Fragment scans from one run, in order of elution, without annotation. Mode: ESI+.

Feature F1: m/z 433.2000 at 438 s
72.9374   4%
81.0702   4%
90.9477   11%
95.0855   4%
112.9999   19%
149.0045   3%
165.0001   10%
168.9944   3%
169.0263   28%
183.0115   4%
187.0058   3%
209.0260   4%
233.0272   4%
241.0683   3%
357.1526   5%
358.1667   5%
359.1674   100%
360.1708   11%

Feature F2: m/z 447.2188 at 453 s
98.9842   8%
132.0091   1%
134.9819   8%
150.9465   2%
154.9421   4%
155.0106   17%
168.9574   19%
172.9524   3%
183.0419   29%
186.9682   100%
204.9787   35%
224.9847   3%
242.9941   2%
313.2740   4%
433.2034   11%
447.2208   18%

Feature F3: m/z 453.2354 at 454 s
62.9822   40%
97.0577   2%
97.1261   2%
124.9374   21%
156.9640   31%
196.9947   7%
224.7664   2%
421.2096   68%
422.2143   9%
453.2355   100%

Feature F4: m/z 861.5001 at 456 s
62.9822   21%
90.0078   5%
124.9377   5%
145.8291   6%
156.9643   9%
391.4480   6%
421.2104   13%
422.2123   7%
453.2365   100%
454.2401   11%
594.8113   6%

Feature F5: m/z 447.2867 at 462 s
83.0856   1%
91.9278   1%
95.0855   2%
98.9843   35%
121.1013   1%
134.9819   1%
150.9469   2%
155.0106   80%
168.9573   7%
172.9522   3%
183.0419   100%
186.9681   36%
204.9789   12%
212.9834   1%
224.9836   3%
433.2039   6%

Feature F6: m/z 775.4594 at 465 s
91.9275   3%
129.8399   2%
136.9316   2%
168.9575   29%
172.9519   3%
186.9681   100%
204.9787   36%
212.9839   7%
224.9837   23%
242.9939   16%
367.1964   4%
433.2025   24%
447.2187   72%
448.2189   4%
451.2140   8%
465.2303   14%
541.5494   2%
586.6794   2%

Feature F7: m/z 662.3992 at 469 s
55.9349   11%
90.9479   7%
91.9307   8%
165.9709   7%
183.9812   9%
200.0293   6%
209.0539   6%
239.0368   8%
358.1594   27%
359.1667   100%
360.1674   9%
633.6301   6%

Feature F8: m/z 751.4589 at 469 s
65.0137   3%
146.0765   3%
168.9574   27%
172.9504   4%
186.9681   100%
204.9784   33%
224.9835   17%
242.9944   20%
320.9820   4%
433.2026   20%
447.2202   70%
465.2298   4%
568.3586   4%
694.9357   4%

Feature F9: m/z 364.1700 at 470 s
132.9956   52%
142.9800   39%
156.9958   52%
159.0119   57%
168.9958   39%
171.0116   63%
176.9856   73%
187.0064   63%
191.0011   100%
201.0220   37%
203.0005   50%
205.0168   53%
213.0226   56%
225.0222   55%
227.0384   44%
231.0322   97%
265.0539   37%
364.1651   53%

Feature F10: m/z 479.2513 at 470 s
62.9822   44%
65.9553   2%
67.0715   3%
124.9378   29%
156.9639   47%
196.9953   7%
334.3018   3%
447.2252   83%
448.2278   4%
479.2520   100%

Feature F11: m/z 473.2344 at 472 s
134.9821   3%
150.9468   3%
154.9422   3%
155.0103   2%
168.9575   24%
172.9540   2%
183.0405   3%
186.9681   100%
204.9788   29%
224.9834   4%
242.9941   3%
441.2070   3%
459.2174   15%
473.2295   23%

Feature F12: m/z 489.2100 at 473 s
79.9852   6%
81.0698   5%
95.0489   11%
168.9569   6%
184.9297   32%
186.9678   29%
201.9440   20%
202.9403   100%
204.9787   10%
222.9459   16%
238.9408   5%
240.9561   70%
258.9659   11%
370.8628   6%
377.2082   5%
433.1797   46%
447.2195   10%
489.2066   22%

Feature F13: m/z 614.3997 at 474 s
54.0494   2%
55.9349   7%
72.9374   5%
91.9312   4%
115.9554   3%
151.9768   4%
165.9713   6%
256.0765   5%
275.0737   7%
277.0882   14%
278.0958   13%
291.1048   4%
295.0998   6%
332.1420   12%
334.1589   100%
335.1656   10%

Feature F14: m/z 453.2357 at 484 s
51.9051   3%
62.9822   42%
68.9232   4%
72.0712   4%
124.9376   26%
146.9493   4%
156.9634   33%
177.1124   4%
196.9942   7%
302.7072   5%
389.4795   5%
421.2083   76%
453.2356   100%

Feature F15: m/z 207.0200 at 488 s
84.9458   1%
115.9642   100%
116.9722   6%
124.0872   1%
133.9748   37%
148.0871   2%
156.9907   4%
165.1145   4%
165.9912   8%
166.0975   2%
184.0018   13%

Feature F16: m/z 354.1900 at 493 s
116.9719   37%
116.9845   31%
131.0003   31%
143.0001   23%
145.0160   31%
158.9955   30%
170.9952   20%
173.0108   54%
174.9902   98%
177.0060   53%
181.0521   22%
187.0266   18%
189.0057   100%
191.0214   17%
203.0209   31%
209.0837   19%
331.1766   27%
349.1873   20%

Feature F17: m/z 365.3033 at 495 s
167.9326   5%
171.0114   7%
176.9855   5%
191.0006   11%
213.0219   5%
300.7440   5%
365.3033   100%

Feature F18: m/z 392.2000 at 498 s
132.9958   22%
156.9958   19%
159.0116   17%
171.0114   23%
172.9907   19%
176.9856   79%
185.0273   16%
187.0068   30%
191.0011   100%
192.0031   17%
193.0321   20%
201.0220   40%
203.0010   16%
205.0167   34%
217.0169   18%
241.0538   34%
253.0522   24%
392.1979   18%

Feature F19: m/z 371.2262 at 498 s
56.9652   3%
96.0873   3%
314.3037   2%
371.2261   100%

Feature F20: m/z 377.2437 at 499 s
50.9506   4%
66.9790   4%
75.9769   3%
88.0434   4%
89.8838   4%
335.1654   7%
337.1808   35%
355.1951   19%
377.2437   100%

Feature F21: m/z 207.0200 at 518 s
84.9459   1%
113.9638   2%
115.9642   100%
116.9720   6%
124.0871   2%
133.9748   41%
142.9752   1%
148.0872   2%
156.9907   3%
165.1140   4%
165.9910   5%
166.0979   1%
184.0018   12%
190.0977   1%

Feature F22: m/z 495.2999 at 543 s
50.0213   5%
85.9932   6%
104.1072   13%
184.0728   32%
192.9716   6%
209.1583   7%
221.0885   7%
324.6602   7%
386.3043   8%
495.3012   100%

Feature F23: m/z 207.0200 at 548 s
83.0606   1%
84.9458   2%
102.9564   1%
113.9636   3%
115.9642   100%
116.9723   5%
124.0873   2%
131.9746   1%
133.9748   39%
138.9801   1%
142.9752   1%
148.0869   3%
156.9908   4%
165.1138   4%
165.9911   7%
166.0974   2%
184.0018   12%

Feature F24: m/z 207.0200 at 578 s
84.9457   1%
115.9642   100%
116.9720   4%
124.0872   1%
133.9748   43%
138.9803   1%
156.9909   6%
165.1137   6%
165.9913   9%
166.0978   2%
184.0016   18%

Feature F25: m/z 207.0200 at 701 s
57.9281   2%
83.0606   2%
115.9642   100%
124.0865   3%
133.9748   42%
148.0871   4%
156.9905   3%
165.1137   13%
165.9909   5%
166.0975   4%
184.0018   10%

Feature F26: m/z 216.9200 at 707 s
80.9481   100%
90.9768   25%
91.9292   4%
134.0719   20%
135.0660   11%
135.0914   5%
148.0865   5%
149.0818   11%
157.0255   6%
174.1023   6%
175.0974   22%
175.1225   11%
176.0928   10%
176.1050   6%
176.1178   12%
199.0974   11%
200.0799   5%
200.1170   11%

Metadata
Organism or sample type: Mus musculus
Instrument: Q Exactive
Extract: methanol-water (1:1)
Method: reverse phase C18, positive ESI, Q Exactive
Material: colon
Title: ABX 3D Mouse Plates 1-16
Accession: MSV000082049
